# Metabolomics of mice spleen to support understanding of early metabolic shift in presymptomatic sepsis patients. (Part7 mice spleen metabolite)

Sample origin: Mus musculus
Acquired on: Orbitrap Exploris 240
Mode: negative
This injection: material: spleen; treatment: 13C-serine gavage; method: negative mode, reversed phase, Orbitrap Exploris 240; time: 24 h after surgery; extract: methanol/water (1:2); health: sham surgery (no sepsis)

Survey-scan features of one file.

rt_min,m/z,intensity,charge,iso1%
12.69,184.890,4.4e4,-,-
12.69,617.768,4.1e4,-,-
12.69,100.953,3.7e4,-,-
12.70,451.808,3.8e4,-,-
12.70,541.823,3.6e4,-,-
12.72,219.951,1.1e5,-,-
12.72,437.814,4.5e4,-,-
12.74,462.878,8.3e4,-,-
12.74,149.004,4.3e4,-,-
12.74,191.946,3.7e4,-,-
12.75,327.831,4.2e4,-,-
12.78,294.880,3.8e4,-,-
12.78,141.936,3.6e4,-,-
12.78,155.897,3.5e4,-,-
12.79,102.934,7.6e4,-,-
12.79,342.854,4.2e4,-,-
12.80,124.891,4.4e4,-,-
12.80,463.890,4.2e4,-,-
12.80,189.940,3.6e4,-,-
12.81,519.778,4.7e4,-,-
12.81,168.836,3.7e4,-,-
12.81,308.864,3.6e4,-,-
12.82,349.867,7.1e4,-,-
12.82,673.742,4.8e4,-,-
12.83,89.941,4.2e4,-,-
12.83,257.920,3.5e4,-,-
12.84,451.808,3.8e4,-,-
12.84,154.974,3.5e4,-,-
12.85,468.816,4.2e4,-,-
12.85,669.749,3.6e4,-,-
12.86,464.803,4.0e4,-,-
12.86,538.802,3.6e4,-,-
12.87,517.779,4.0e4,-,-
12.87,522.776,3.5e4,-,-
12.88,365.884,4.4e4,-,-
12.88,231.871,3.7e4,-,-
12.90,518.831,5.2e4,-,-
12.90,748.723,4.1e4,-,-
12.91,219.952,1.1e5,-,-
12.91,176.949,4.0e4,-,-
12.91,667.704,3.5e4,-,-
12.91,191.937,3.5e4,-,-
12.92,175.962,5.8e4,-,-
12.92,251.938,3.8e4,-,-
12.94,219.951,1.2e5,-,-
12.94,147.947,5.7e4,-,-
12.94,186.934,4.5e4,-,-
12.94,86.947,4.0e4,-,-
12.94,171.947,3.7e4,-,-
12.94,256.867,3.6e4,-,-
12.94,654.721,3.6e4,-,-
12.94,114.949,3.5e4,-,-
12.96,260.902,4.5e4,-,-
12.96,367.877,3.6e4,-,-
12.97,384.874,4.0e4,-,-
12.97,162.934,3.9e4,-,-
12.97,262.858,3.7e4,-,-
12.97,224.909,3.7e4,-,-
12.97,146.884,3.7e4,-,-
12.98,672.780,4.5e4,-,-
12.98,418.846,4.3e4,-,-
12.99,380.922,4.6e4,-,-
13.01,477.141,1.6e5,1,20
13.01,429.267,5.8e4,-,-
13.01,517.241,4.6e4,-,-
13.01,490.112,4.2e4,-,-
13.02,474.193,1.4e5,1,32
13.02,487.170,9.7e4,-,-
13.02,756.024,5.8e4,-,-
13.02,503.156,4.5e4,-,-
13.02,546.194,4.4e4,-,-
13.02,216.870,4.2e4,-,-
13.02,778.711,4.0e4,-,-
13.02,528.134,3.9e4,-,-
13.02,542.180,3.5e4,-,-
13.03,766.054,1.0e5,1,56
13.03,526.137,5.1e4,-,-
13.03,450.842,3.5e4,-,-
13.04,536.165,8.2e4,-,-
13.04,620.123,5.2e4,-,-
13.04,407.879,4.2e4,-,-
13.04,159.887,4.1e4,-,-
13.04,532.151,3.9e4,-,-
13.05,350.858,3.9e4,-,-
13.06,556.720,3.7e4,-,-
13.06,417.849,3.7e4,-,-
13.07,285.853,3.8e4,-,-
13.07,414.852,3.7e4,-,-
13.08,102.934,8.4e4,-,-
13.08,130.984,3.5e4,-,-
13.09,390.873,4.7e4,-,-
13.09,86.947,3.7e4,-,-
13.10,294.880,4.4e4,-,-
13.10,206.855,3.8e4,-,-
13.10,355.849,3.6e4,-,-
13.11,462.878,6.5e4,-,-
13.11,452.923,4.4e4,-,-
13.11,199.887,4.1e4,-,-
13.11,172.894,4.0e4,-,-
13.13,304.915,4.6e4,-,-
13.13,204.974,3.7e4,-,-
13.13,100.905,3.6e4,-,-
13.14,147.942,4.0e4,-,-
13.14,166.994,3.9e4,-,-
13.17,187.098,4.2e4,-,-
13.17,308.864,4.2e4,-,-
13.19,738.768,6.2e4,-,-
13.20,372.901,4.6e4,-,-
13.20,321.872,3.7e4,-,-
13.20,599.717,3.5e4,-,-
13.21,219.951,1.2e5,-,-
13.22,263.866,5.7e4,-,-
13.22,165.894,4.0e4,-,-
13.24,524.775,5.9e4,-,-
13.24,544.818,3.8e4,-,-
13.26,104.929,4.6e4,-,-
13.26,327.831,4.3e4,-,-
13.26,202.929,3.6e4,-,-
13.28,201.867,4.9e4,-,-
13.28,132.923,4.2e4,-,-
13.28,312.837,4.2e4,-,-
13.28,285.853,4.1e4,-,-
13.28,171.947,4.1e4,-,-
13.28,398.887,3.6e4,-,-
13.28,271.874,3.6e4,-,-
13.29,611.718,5.1e4,-,-
13.29,669.750,4.7e4,-,-
13.29,216.870,4.5e4,-,-
13.30,219.951,1.2e5,-,-
13.30,793.690,4.2e4,-,-
13.30,466.796,4.1e4,-,-
13.30,218.952,3.9e4,-,-
13.30,214.926,3.5e4,-,-
13.31,619.767,5.0e4,-,-
13.31,251.915,4.3e4,-,-
13.31,766.696,3.9e4,-,-
13.31,414.851,3.6e4,-,-
13.32,519.778,4.6e4,-,-
13.32,250.884,3.5e4,-,-
13.33,102.934,8.4e4,-,-
13.33,327.906,3.6e4,-,-
13.34,426.829,3.8e4,-,-
13.34,417.849,3.6e4,-,-
13.34,189.940,3.5e4,-,-
13.36,176.949,4.0e4,-,-
13.36,305.870,3.9e4,-,-
13.36,579.813,3.8e4,-,-
13.36,594.838,3.7e4,-,-
13.36,464.164,3.7e4,-,-
13.36,147.939,3.6e4,-,-
13.37,219.951,1.3e5,-,-
13.37,265.148,4.4e4,-,-
13.37,157.863,4.2e4,-,-
13.37,178.904,3.6e4,-,-
13.37,384.874,3.6e4,-,-
13.38,133.907,2.1e5,-,-
13.38,251.938,4.3e4,-,-
13.38,541.824,3.6e4,-,-
13.39,168.836,4.3e4,-,-
13.39,451.808,4.0e4,-,-
13.40,582.881,4.4e4,-,-
13.40,793.691,3.8e4,-,-
13.41,348.839,3.5e4,-,-
13.41,340.203,3.5e4,-,-
13.44,209.919,4.7e4,-,-
13.44,624.754,4.7e4,-,-
13.45,462.878,8.3e4,-,-
13.45,672.780,5.0e4,-,-
13.46,102.934,9.1e4,-,-
13.46,162.934,4.3e4,-,-
13.48,101.981,4.1e4,-,-
13.48,611.717,3.8e4,-,-
13.48,271.874,3.7e4,-,-
13.48,527.808,3.5e4,-,-
13.49,598.854,4.0e4,-,-
13.49,673.705,3.6e4,-,-
13.50,257.920,4.8e4,-,-
13.50,131.935,3.5e4,-,-
13.52,657.717,4.2e4,-,-
13.53,557.871,3.9e4,-,-
13.53,201.867,3.6e4,-,-
13.54,474.781,4.3e4,-,-
13.54,308.864,3.6e4,-,-
13.54,260.902,3.5e4,-,-
13.55,128.871,3.6e4,-,-
13.56,219.951,1.3e5,-,-
13.56,102.933,7.8e4,-,-
13.56,224.909,4.3e4,-,-
13.56,250.884,3.7e4,-,-
13.56,208.977,3.5e4,-,-
13.57,302.874,4.3e4,-,-
13.57,464.163,3.6e4,-,-
13.57,679.705,3.6e4,-,-
13.58,582.881,4.2e4,-,-
13.60,241.914,8.8e4,-,-
13.60,114.949,4.1e4,-,-
13.60,244.884,3.8e4,-,-
13.60,186.853,3.6e4,-,-
13.61,171.947,3.7e4,-,-
13.62,149.004,4.7e4,-,-
